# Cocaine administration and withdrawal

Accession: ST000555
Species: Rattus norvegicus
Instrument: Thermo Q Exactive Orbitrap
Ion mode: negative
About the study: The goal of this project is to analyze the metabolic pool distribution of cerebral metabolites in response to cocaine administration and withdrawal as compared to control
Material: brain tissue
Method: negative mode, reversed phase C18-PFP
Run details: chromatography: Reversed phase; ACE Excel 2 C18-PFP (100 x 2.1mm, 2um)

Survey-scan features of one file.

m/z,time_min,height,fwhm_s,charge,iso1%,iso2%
259.2,1.58,1.2e4,2,1,18,-
126.1,1.58,9.4e3,2,-,-,-
243.1,1.58,6.2e3,2,-,-,-
328.0,1.58,5.6e3,3,-,-,-
895.9,1.59,1.7e4,2,1,39,-
694.8,1.60,2.5e4,2,1,33,-
330.1,1.60,1.4e4,2,-,-,-
295.1,1.60,8.5e3,2,-,-,-
978.8,1.60,8.2e3,3,1,61,22
587.1,1.60,6.6e3,3,-,-,-
949.0,1.60,6.0e3,2,-,-,-
383.2,1.60,2.4e4,2,1,26,-
481.2,1.60,7.5e3,2,1,32,26
228.0,1.60,7.1e3,2,-,-,-
134.1,1.60,7.1e3,2,-,-,-
315.2,1.60,6.1e3,4,-,-,-
419.2,1.62,1.4e4,2,-,-,-
393.0,1.62,1.2e4,2,-,-,-
435.1,1.62,7.8e3,4,-,-,-
245.1,1.62,7.3e3,2,-,-,-
454.2,1.62,5.9e3,3,-,-,-
162.0,1.62,5.6e3,2,-,-,-
436.2,1.63,2.2e4,2,-,-,-
542.3,1.63,2.1e4,2,1,17,13
325.1,1.63,7.8e3,2,-,-,-
618.3,1.63,7.5e3,2,-,-,-
590.1,1.63,6.6e3,2,-,-,-
445.2,1.63,6.3e3,2,1,40,-
244.2,1.63,5.7e3,7,-,-,-
344.1,1.64,2.1e4,3,1,26,-
677.2,1.64,8.6e3,2,1,32,-
164.1,1.64,2.5e4,2,-,-,-
484.9,1.64,1.5e4,1,-,-,-
549.1,1.64,1.0e4,2,-,-,-
619.1,1.64,9.1e3,3,-,-,-
316.1,1.64,8.8e3,2,-,-,-
429.2,1.64,6.7e3,2,-,-,-
157.1,1.65,3.2e4,2,-,-,-
437.2,1.65,2.6e4,2,1,25,-
192.0,1.65,1.4e4,2,-,-,-
